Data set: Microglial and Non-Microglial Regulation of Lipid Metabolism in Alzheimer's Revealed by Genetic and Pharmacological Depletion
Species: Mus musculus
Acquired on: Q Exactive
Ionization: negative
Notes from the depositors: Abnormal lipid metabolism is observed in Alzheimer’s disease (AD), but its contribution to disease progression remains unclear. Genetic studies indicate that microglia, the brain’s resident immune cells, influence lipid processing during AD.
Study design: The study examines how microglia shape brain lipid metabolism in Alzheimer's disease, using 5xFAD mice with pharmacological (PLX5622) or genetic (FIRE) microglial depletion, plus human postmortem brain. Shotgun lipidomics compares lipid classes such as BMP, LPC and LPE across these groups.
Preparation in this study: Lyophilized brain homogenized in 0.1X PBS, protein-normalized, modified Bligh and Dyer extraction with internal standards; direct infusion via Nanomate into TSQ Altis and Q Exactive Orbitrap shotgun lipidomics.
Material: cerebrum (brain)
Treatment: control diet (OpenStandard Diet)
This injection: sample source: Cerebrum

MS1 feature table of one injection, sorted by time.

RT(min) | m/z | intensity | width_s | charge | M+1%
1.21 | 793.435 | 2.9e4 | 8 | - | -
1.21 | 593.448 | 2.8e4 | 8 | 2 | 113
1.21 | 774.941 | 2.7e4 | 9 | - | -
1.21 | 943.538 | 2.6e4 | 4 | - | -
1.21 | 835.571 | 2.3e4 | 3 | - | -
1.21 | 606.962 | 2.2e4 | 9 | - | -
1.21 | 888.479 | 2.1e4 | 5 | - | -
1.21 | 715.942 | 1.8e4 | 4 | - | -
1.21 | 618.446 | 1.8e4 | 4 | - | -
1.21 | 657.948 | 1.7e4 | 3 | - | -
1.21 | 558.953 | 1.4e4 | 3 | - | -
1.21 | 831.535 | 1.4e4 | 3 | - | -
1.21 | 801.403 | 1.4e4 | 2 | - | -
1.21 | 656.941 | 1.4e4 | 4 | - | -
1.21 | 768.954 | 1.3e4 | 4 | - | -
1.23 | 708.435 | 2.7e4 | 5 | - | -
1.24 | 738.959 | 8.2e3 | 4 | - | -
1.26 | 590.949 | 4.3e4 | 7 | - | -
1.26 | 680.954 | 3.9e4 | 8 | - | -
1.26 | 746.468 | 3.4e4 | 6 | 2 | 88
1.26 | 808.929 | 3.1e4 | 7 | - | -
1.26 | 990.922 | 2.8e4 | 6 | - | -
1.26 | 841.990 | 2.5e4 | 9 | - | -
1.26 | 941.919 | 2.1e4 | 5 | - | -
1.26 | 651.405 | 2.1e4 | 9 | - | -
1.26 | 794.947 | 2.1e4 | 5 | - | -
1.26 | 884.927 | 1.8e4 | 4 | - | -
1.26 | 791.937 | 1.7e4 | 8 | - | -
1.26 | 672.953 | 1.6e4 | 4 | - | -
1.26 | 784.511 | 1.6e4 | 7 | - | -
1.26 | 656.959 | 1.5e4 | 6 | - | -
1.26 | 775.504 | 1.4e4 | 6 | - | -
1.26 | 764.510 | 1.3e4 | 4 | - | -
1.27 | 759.476 | 7.3e4 | 6 | - | -
1.27 | 808.511 | 7.3e4 | 5 | 1 | 82
1.27 | 842.588 | 7.2e4 | 5 | - | -
1.27 | 784.985 | 6.7e4 | 9 | - | -
1.27 | 834.568 | 6.4e4 | 4 | - | -
1.27 | 734.970 | 6.2e4 | 5 | - | -
1.27 | 832.547 | 6.0e4 | 5 | 1 | 71
1.27 | 874.605 | 5.8e4 | 4 | 1 | 57
1.27 | 676.945 | 5.2e4 | 15 | - | -
1.27 | 711.978 | 5.2e4 | 6 | - | -
1.27 | 925.923 | 4.8e4 | 3 | - | -
1.27 | 879.498 | 4.8e4 | 5 | - | -
1.27 | 867.928 | 4.7e4 | 4 | - | -
1.27 | 699.477 | 4.6e4 | 3 | 2 | 80
1.27 | 651.947 | 4.4e4 | 4 | - | -
1.27 | 807.498 | 4.1e4 | 5 | - | -
1.27 | 826.937 | 4.1e4 | 8 | - | -
1.27 | 786.936 | 4.0e4 | 9 | - | -
1.27 | 796.484 | 4.0e4 | 5 | 2 | 95
1.27 | 823.542 | 3.8e4 | 5 | - | -
1.27 | 900.924 | 3.7e4 | 5 | - | -
1.27 | 827.455 | 3.7e4 | 4 | - | -
1.27 | 688.480 | 3.6e4 | 5 | - | -
1.27 | 757.383 | 3.6e4 | 4 | - | -
1.27 | 865.984 | 3.6e4 | 6 | - | -
1.27 | 818.532 | 3.3e4 | 4 | 1 | 52
1.27 | 665.438 | 3.3e4 | 6 | - | -
1.27 | 902.636 | 3.3e4 | 5 | - | -
1.27 | 858.468 | 3.2e4 | 5 | - | -
1.27 | 855.498 | 3.1e4 | 5 | - | -
1.27 | 721.962 | 3.0e4 | 6 | 2 | 132
1.27 | 741.382 | 2.9e4 | 5 | - | -
1.27 | 771.392 | 2.4e4 | 7 | - | -
1.27 | 948.478 | 2.3e4 | 5 | - | -
1.27 | 783.475 | 2.3e4 | 9 | 2 | 78
1.27 | 866.588 | 2.2e4 | 4 | - | -
1.27 | 874.935 | 2.1e4 | 9 | - | -
1.27 | 819.515 | 2.0e4 | 6 | - | -
1.27 | 795.977 | 2.0e4 | 3 | - | -
1.27 | 721.335 | 2.0e4 | 5 | - | -
1.27 | 783.498 | 1.9e4 | 5 | - | -
1.27 | 806.931 | 1.9e4 | 7 | - | -
1.27 | 745.556 | 1.8e4 | 9 | - | -
1.27 | 713.546 | 1.7e4 | 3 | - | -
1.27 | 657.484 | 1.7e4 | 5 | - | -
1.27 | 675.484 | 1.7e4 | 4 | - | -
1.27 | 733.460 | 1.7e4 | 6 | - | -
1.27 | 916.652 | 1.5e4 | 3 | - | -
1.27 | 904.946 | 1.3e4 | 4 | - | -
1.28 | 876.585 | 6.2e4 | 5 | - | -
1.28 | 815.561 | 5.6e4 | 5 | - | -
1.28 | 710.468 | 5.5e4 | 9 | 2 | 105
1.28 | 699.494 | 5.4e4 | 5 | - | -
1.28 | 758.468 | 2.8e4 | 4 | 2 | 96
1.28 | 758.495 | 2.8e4 | 5 | - | -
1.28 | 850.548 | 2.7e4 | 4 | - | -
1.28 | 700.985 | 2.4e4 | 6 | 2 | 89
1.28 | 876.428 | 2.4e4 | 4 | - | -
1.28 | 891.594 | 2.3e4 | 6 | - | -
1.28 | 675.495 | 2.2e4 | 5 | - | -
1.28 | 856.604 | 2.2e4 | 5 | - | -
1.28 | 860.524 | 1.7e4 | 9 | - | -
1.28 | 772.546 | 1.6e4 | 6 | - | -
1.29 | 730.545 | 2.2e4 | 4 | - | -
1.30 | 825.545 | 6.1e4 | 5 | - | -
1.30 | 857.466 | 6.0e4 | 4 | - | -
1.30 | 711.475 | 5.7e4 | 9 | - | -
1.30 | 861.546 | 4.9e4 | 5 | - | -
1.30 | 596.469 | 3.6e4 | 6 | - | -
1.30 | 610.449 | 3.6e4 | 6 | - | -
1.30 | 835.572 | 3.5e4 | 5 | - | -
1.30 | 851.572 | 3.2e4 | 5 | - | -
1.30 | 913.578 | 3.2e4 | 4 | - | -
1.30 | 721.461 | 3.1e4 | 7 | - | -
1.30 | 685.515 | 3.0e4 | 8 | 1 | 49
1.30 | 797.488 | 2.9e4 | 5 | - | -
1.30 | 782.495 | 2.7e4 | 5 | - | -
1.30 | 703.299 | 2.6e4 | 9 | - | -
1.30 | 843.431 | 2.5e4 | 7 | - | -
1.30 | 889.579 | 2.4e4 | 3 | - | -
1.30 | 586.435 | 2.4e4 | 4 | - | -
1.30 | 803.560 | 2.3e4 | 4 | - | -
1.30 | 682.947 | 2.3e4 | 5 | - | -
1.30 | 760.440 | 2.2e4 | 8 | - | -
1.30 | 833.928 | 2.2e4 | 7 | - | -
1.30 | 903.640 | 2.1e4 | 9 | - | -
1.30 | 627.450 | 2.1e4 | 10 | - | -
1.30 | 777.561 | 1.9e4 | 5 | - | -
1.30 | 755.576 | 1.8e4 | 4 | - | -
1.30 | 894.621 | 1.8e4 | 9 | - | -
1.30 | 801.545 | 1.7e4 | 4 | - | -
1.30 | 924.931 | 1.7e4 | 7 | - | -
1.30 | 792.385 | 1.5e4 | 5 | - | -
1.30 | 795.571 | 1.4e4 | 4 | - | -
1.30 | 648.467 | 1.4e4 | 5 | - | -
1.31 | 700.525 | 5.8e4 | 5 | - | -
1.31 | 813.547 | 5.5e4 | 5 | - | -
1.31 | 716.521 | 4.7e4 | 3 | 1 | 43
1.31 | 751.544 | 4.5e4 | 6 | - | -
1.31 | 804.514 | 3.9e4 | 4 | - | -
1.31 | 785.992 | 3.7e4 | 4 | - | -
1.31 | 864.982 | 3.4e4 | 10 | - | -
1.31 | 950.920 | 3.4e4 | 15 | - | -
1.31 | 787.438 | 3.2e4 | 10 | - | -
1.31 | 933.921 | 2.7e4 | 12 | - | -
1.31 | 703.516 | 2.7e4 | 3 | - | -
1.31 | 751.436 | 2.4e4 | 6 | - | -
1.31 | 722.508 | 2.4e4 | 4 | - | -
1.31 | 866.484 | 2.4e4 | 7 | - | -
1.31 | 858.619 | 2.3e4 | 3 | - | -
1.31 | 864.614 | 2.1e4 | 7 | - | -
1.31 | 746.485 | 1.9e4 | 3 | - | -
1.31 | 901.425 | 1.6e4 | 6 | - | -
1.31 | 711.530 | 1.5e4 | 4 | - | -
1.32 | 718.440 | 2.3e4 | 6 | - | -
1.32 | 781.512 | 1.9e4 | 4 | - | -
1.33 | 842.991 | 1.6e4 | 9 | - | -
1.33 | 709.461 | 9.7e3 | 2 | 2 | 140
1.35 | 865.483 | 2.1e4 | 9 | - | -
1.35 | 884.929 | 1.6e4 | 4 | - | -
1.35 | 860.433 | 1.0e4 | 4 | - | -
1.36 | 676.441 | 1.9e4 | 4 | - | -
1.36 | 656.941 | 1.1e4 | 3 | - | -
1.37 | 830.532 | 1.8e4 | 3 | - | -
1.37 | 842.491 | 1.7e4 | 4 | - | -
1.37 | 880.506 | 1.6e4 | 3 | - | -
1.38 | 769.500 | 7.3e4 | 2 | - | -
1.38 | 820.510 | 6.9e4 | 3 | - | -
1.38 | 659.383 | 6.9e4 | 2 | - | -
1.38 | 728.557 | 6.9e4 | 2 | 1 | 62
1.38 | 744.552 | 6.4e4 | 2 | - | -
1.38 | 650.401 | 6.3e4 | 9 | - | -
1.38 | 880.612 | 6.2e4 | 2 | 1 | 45
1.38 | 808.548 | 5.7e4 | 3 | - | -
1.38 | 762.504 | 5.6e4 | 2 | - | -
1.38 | 804.514 | 5.1e4 | 2 | 1 | 64
1.38 | 866.502 | 5.1e4 | 3 | - | -
1.38 | 772.526 | 4.9e4 | 8 | - | -
1.38 | 722.970 | 4.9e4 | 5 | - | -
1.38 | 742.536 | 4.8e4 | 4 | 1 | 52
1.38 | 715.001 | 4.5e4 | 10 | - | -
1.38 | 764.521 | 4.2e4 | 2 | 1 | 59
1.38 | 784.547 | 4.1e4 | 4 | 1 | 69
1.38 | 771.475 | 4.1e4 | 7 | 2 | 93
1.38 | 845.607 | 4.0e4 | 3 | - | -
1.38 | 678.402 | 4.0e4 | 5 | - | -
1.38 | 794.567 | 4.0e4 | 2 | 1 | 62
1.38 | 877.624 | 3.9e4 | 2 | - | -
1.38 | 787.937 | 3.7e4 | 2 | - | -
1.38 | 821.543 | 3.7e4 | 3 | - | -
1.38 | 754.572 | 3.7e4 | 3 | - | -
1.38 | 778.572 | 3.6e4 | 2 | 1 | 55
1.38 | 841.499 | 3.2e4 | 3 | - | -
1.38 | 700.482 | 3.2e4 | 3 | - | -
1.38 | 902.600 | 3.1e4 | 3 | - | -
1.38 | 586.436 | 3.0e4 | 5 | - | -
1.38 | 782.495 | 2.9e4 | 3 | - | -
1.38 | 913.578 | 2.8e4 | 3 | 1 | 67
1.38 | 830.589 | 2.8e4 | 4 | - | -
1.38 | 795.514 | 2.7e4 | 5 | - | -
1.38 | 756.588 | 2.6e4 | 4 | - | -
1.38 | 871.623 | 2.6e4 | 3 | - | -
1.38 | 618.329 | 2.6e4 | 5 | - | -
1.38 | 889.578 | 2.3e4 | 2 | - | -
1.38 | 758.531 | 2.3e4 | 5 | - | -
1.38 | 764.007 | 2.1e4 | 3 | - | -
1.38 | 803.560 | 2.1e4 | 4 | - | -
1.38 | 871.532 | 2.0e4 | 4 | - | -
1.38 | 717.524 | 2.0e4 | 3 | - | -
1.38 | 916.652 | 2.0e4 | 5 | - | -
1.38 | 770.970 | 1.8e4 | 4 | - | -
1.38 | 715.503 | 1.8e4 | 10 | - | -
1.38 | 723.513 | 1.7e4 | 3 | - | -
1.38 | 866.588 | 1.7e4 | 4 | - | -
1.38 | 741.013 | 1.5e4 | 7 | - | -
1.38 | 795.475 | 1.4e4 | 5 | 2 | 136
1.38 | 666.441 | 1.4e4 | 4 | - | -
1.38 | 722.338 | 1.2e4 | 6 | - | -
1.38 | 764.945 | 1.2e4 | 3 | - | -
1.42 | 610.449 | 4.4e4 | 4 | 2 | 38
1.42 | 577.454 | 2.9e4 | 4 | - | -
1.42 | 826.431 | 2.8e4 | 3 | - | -
1.42 | 783.930 | 2.5e4 | 3 | - | -
1.42 | 656.941 | 2.1e4 | 4 | - | -
1.42 | 768.437 | 1.9e4 | 3 | - | -
1.42 | 732.943 | 1.7e4 | 4 | - | -
1.42 | 810.437 | 1.6e4 | 3 | - | -
1.42 | 943.425 | 1.6e4 | 5 | - | -
1.43 | 734.939 | 7.1e4 | 3 | - | -
1.43 | 790.936 | 7.1e4 | 3 | 1 | 27
1.43 | 567.948 | 6.8e4 | 3 | 1 | 44
1.43 | 992.921 | 6.7e4 | 3 | - | -
1.43 | 640.946 | 6.7e4 | 3 | - | -
1.43 | 892.927 | 6.4e4 | 3 | - | -
1.43 | 775.932 | 6.3e4 | 4 | 1 | 55
1.43 | 827.455 | 6.3e4 | 3 | 1 | 41
1.43 | 875.926 | 6.3e4 | 3 | 1 | 55
1.43 | 651.947 | 6.2e4 | 3 | - | -
1.43 | 674.949 | 6.1e4 | 3 | - | -
1.43 | 887.476 | 6.1e4 | 2 | 1 | 46
1.43 | 825.929 | 5.9e4 | 4 | 1 | 84
1.43 | 860.939 | 5.7e4 | 4 | - | -
1.43 | 680.954 | 5.6e4 | 3 | - | -
1.43 | 673.392 | 5.5e4 | 3 | - | -
1.43 | 817.932 | 5.5e4 | 3 | - | -
1.43 | 632.328 | 5.5e4 | 2 | 1 | 37
1.43 | 675.938 | 5.4e4 | 3 | - | -
1.43 | 740.939 | 5.4e4 | 3 | 1 | 21
1.43 | 960.933 | 5.2e4 | 3 | - | -
1.43 | 973.781 | 5.2e4 | 3 | - | -
1.43 | 676.945 | 5.1e4 | 4 | - | -
1.43 | 724.945 | 5.0e4 | 3 | - | -
1.43 | 756.934 | 4.9e4 | 3 | - | -
1.43 | 786.391 | 4.6e4 | 3 | - | -
1.43 | 942.923 | 4.5e4 | 3 | - | -
1.43 | 867.929 | 4.2e4 | 3 | - | -
1.43 | 908.921 | 4.2e4 | 2 | 1 | 55
1.43 | 850.927 | 4.1e4 | 3 | - | -
1.43 | 709.369 | 4.1e4 | 2 | - | -
1.43 | 970.936 | 4.1e4 | 3 | - | -
1.43 | 858.924 | 4.0e4 | 3 | - | -
1.43 | 688.390 | 4.0e4 | 3 | - | -
1.43 | 625.941 | 4.0e4 | 3 | - | -
1.43 | 936.935 | 4.0e4 | 4 | - | -
1.43 | 693.443 | 3.9e4 | 3 | - | -
1.43 | 870.944 | 3.9e4 | 3 | - | -
1.43 | 643.382 | 3.8e4 | 2 | - | -
1.43 | 976.926 | 3.8e4 | 3 | - | -
1.43 | 660.446 | 3.7e4 | 4 | 2 | 50
1.43 | 750.933 | 3.7e4 | 4 | 1 | 57
1.43 | 972.831 | 3.7e4 | 3 | - | -
1.43 | 771.392 | 3.6e4 | 2 | - | -
1.43 | 840.933 | 3.5e4 | 3 | - | -
1.43 | 635.448 | 3.5e4 | 3 | - | -
1.43 | 741.382 | 3.4e4 | 2 | - | -
1.43 | 910.936 | 3.3e4 | 3 | - | -
1.43 | 793.435 | 3.3e4 | 3 | - | -
1.43 | 703.403 | 3.3e4 | 2 | - | -
1.43 | 958.917 | 3.2e4 | 6 | 1 | 40
1.43 | 760.440 | 3.2e4 | 2 | 2 | 130
1.43 | 650.940 | 3.2e4 | 3 | - | -
1.43 | 743.439 | 3.0e4 | 10 | - | -
1.43 | 774.941 | 3.0e4 | 4 | - | -
1.43 | 917.925 | 2.9e4 | 12 | - | -
1.43 | 943.538 | 2.8e4 | 3 | - | -
1.43 | 776.435 | 2.7e4 | 4 | 2 | 127
1.43 | 585.450 | 2.7e4 | 3 | - | -
1.43 | 643.445 | 2.7e4 | 3 | 2 | 42
1.43 | 990.922 | 2.7e4 | 3 | 1 | 90
1.43 | 918.831 | 2.7e4 | 7 | - | -
1.43 | 808.929 | 2.6e4 | 6 | - | -
1.43 | 956.920 | 2.6e4 | 3 | - | -
1.43 | 593.448 | 2.6e4 | 3 | 2 | 109
1.43 | 883.924 | 2.4e4 | 3 | - | -
1.43 | 982.839 | 2.4e4 | 3 | - | -
1.43 | 646.360 | 2.4e4 | 2 | - | -
1.43 | 770.950 | 2.3e4 | 4 | - | -
1.43 | 806.931 | 2.3e4 | 3 | - | -
1.43 | 824.940 | 2.2e4 | 3 | - | -
1.43 | 720.857 | 2.2e4 | 7 | - | -
1.43 | 780.948 | 2.1e4 | 2 | - | -
1.43 | 836.941 | 2.1e4 | 3 | - | -
1.43 | 818.434 | 2.0e4 | 3 | - | -
1.43 | 851.429 | 2.0e4 | 3 | - | -
1.43 | 722.950 | 2.0e4 | 2 | - | -
1.43 | 868.948 | 1.9e4 | 5 | - | -
1.43 | 607.951 | 1.9e4 | 2 | 3 | 104
1.43 | 794.948 | 1.9e4 | 3 | - | -
1.43 | 656.960 | 1.9e4 | 3 | - | -
1.43 | 804.953 | 1.8e4 | 2 | - | -
1.43 | 785.438 | 1.8e4 | 4 | - | -
1.43 | 694.954 | 1.8e4 | 4 | - | -
1.43 | 941.918 | 1.8e4 | 5 | - | -
1.43 | 706.937 | 1.8e4 | 7 | - | -
1.43 | 801.403 | 1.8e4 | 5 | - | -
1.43 | 682.946 | 1.8e4 | 2 | - | -
1.43 | 599.954 | 1.7e4 | 3 | - | -
1.43 | 926.424 | 1.7e4 | 2 | - | -
1.43 | 909.424 | 1.7e4 | 2 | 2 | 132
1.43 | 618.447 | 1.7e4 | 3 | 2 | 106
1.43 | 658.948 | 1.7e4 | 3 | - | -
1.43 | 552.456 | 1.6e4 | 2 | - | -
1.43 | 572.959 | 1.6e4 | 4 | - | -
1.43 | 735.441 | 1.6e4 | 13 | - | -
1.43 | 924.933 | 1.4e4 | 3 | - | -
1.43 | 874.936 | 1.4e4 | 5 | - | -
1.43 | 844.944 | 1.4e4 | 2 | - | -
1.43 | 894.941 | 1.4e4 | 5 | - | -
1.43 | 788.973 | 1.4e4 | 3 | - | -
1.43 | 770.426 | 1.4e4 | 2 | - | -
1.43 | 699.948 | 1.3e4 | 3 | - | -
1.43 | 581.513 | 1.3e4 | 4 | - | -
1.43 | 916.849 | 1.3e4 | 4 | - | -
1.43 | 809.431 | 1.3e4 | 3 | - | -
1.43 | 820.948 | 1.2e4 | 3 | - | -
1.43 | 968.941 | 1.1e4 | 7 | - | -
1.44 | 551.954 | 7.2e4 | 3 | - | -
1.44 | 590.949 | 7.0e4 | 3 | - | -
1.44 | 809.934 | 6.6e4 | 3 | 1 | 53
1.44 | 800.930 | 5.9e4 | 7 | - | -
1.44 | 784.936 | 5.6e4 | 3 | - | -
1.44 | 578.273 | 5.3e4 | 2 | - | -
1.44 | 700.936 | 4.9e4 | 3 | - | -
1.44 | 859.930 | 4.3e4 | 3 | - | -
1.44 | 701.943 | 4.2e4 | 3 | - | -
1.44 | 575.945 | 4.2e4 | 3 | - | -
1.44 | 560.452 | 4.1e4 | 3 | - | -
1.44 | 685.444 | 3.5e4 | 3 | - | -
1.44 | 856.927 | 3.2e4 | 3 | - | -
1.44 | 890.929 | 3.1e4 | 4 | 1 | 45
1.44 | 606.963 | 2.9e4 | 2 | - | -
1.44 | 672.954 | 2.7e4 | 3 | - | -
1.44 | 718.440 | 2.5e4 | 4 | - | -
1.44 | 833.927 | 2.3e4 | 3 | - | -
1.44 | 600.943 | 2.1e4 | 3 | - | -
1.44 | 733.937 | 2.1e4 | 3 | - | -
1.44 | 772.947 | 2.0e4 | 2 | - | -
1.44 | 758.932 | 2.0e4 | 3 | - | -
1.44 | 568.450 | 1.8e4 | 2 | - | -
1.44 | 959.420 | 1.8e4 | 3 | 2 | 74
1.44 | 893.428 | 1.7e4 | 7 | - | -
1.44 | 639.958 | 1.7e4 | 3 | - | -
1.44 | 859.427 | 1.6e4 | 3 | - | -
1.44 | 802.957 | 1.5e4 | 2 | - | -
1.44 | 974.928 | 1.5e4 | 8 | - | -
1.44 | 868.430 | 1.5e4 | 3 | - | -
1.44 | 566.959 | 1.5e4 | 2 | - | -
1.44 | 704.958 | 1.4e4 | 3 | - | -
1.44 | 608.950 | 1.3e4 | 4 | - | -
1.44 | 918.428 | 1.3e4 | 4 | - | -
1.44 | 906.924 | 1.2e4 | 6 | - | -
1.47 | 796.511 | 1.0e4 | 7 | - | -
1.48 | 678.462 | 2.4e4 | 5 | - | -
1.48 | 774.527 | 1.9e4 | 3 | - | -
1.48 | 701.490 | 1.2e4 | 3 | - | -
1.49 | 812.540 | 5.9e4 | 4 | - | -
1.49 | 721.962 | 2.2e4 | 3 | - | -
1.49 | 831.592 | 1.5e4 | 8 | - | -
1.51 | 872.535 | 9.8e3 | 6 | - | -
1.53 | 773.530 | 6.0e4 | 8 | - | -
1.53 | 734.468 | 5.7e4 | 4 | 2 | 64
1.53 | 804.514 | 5.1e4 | 5 | 1 | 55
1.53 | 742.536 | 3.9e4 | 7 | 1 | 53
1.53 | 746.468 | 3.7e4 | 4 | 2 | 66
1.53 | 872.635 | 3.7e4 | 5 | 1 | 78
1.53 | 865.984 | 2.9e4 | 8 | - | -
1.53 | 699.476 | 2.6e4 | 3 | 2 | 90
1.53 | 983.916 | 2.0e4 | 5 | - | -
1.53 | 793.499 | 1.9e4 | 8 | - | -
1.53 | 683.499 | 1.9e4 | 7 | - | -
1.53 | 783.498 | 1.7e4 | 6 | - | -
1.53 | 916.652 | 1.6e4 | 9 | - | -
1.53 | 868.430 | 1.4e4 | 4 | - | -
1.53 | 823.559 | 1.4e4 | 3 | - | -
1.53 | 713.546 | 1.2e4 | 3 | - | -
1.54 | 832.546 | 6.9e4 | 7 | 1 | 60
1.54 | 809.515 | 6.8e4 | 5 | - | -
1.54 | 769.500 | 6.7e4 | 4 | 1 | 44
1.54 | 792.934 | 6.6e4 | 3 | - | -
1.54 | 874.605 | 5.7e4 | 4 | 1 | 76
1.54 | 902.636 | 5.2e4 | 3 | 1 | 71
1.54 | 892.926 | 5.1e4 | 2 | - | -
1.54 | 772.526 | 5.0e4 | 7 | - | -
1.54 | 786.936 | 4.8e4 | 3 | 2 | 85
1.54 | 699.494 | 4.7e4 | 6 | - | -
1.54 | 722.468 | 4.4e4 | 3 | 2 | 72
1.54 | 650.401 | 4.3e4 | 7 | - | -
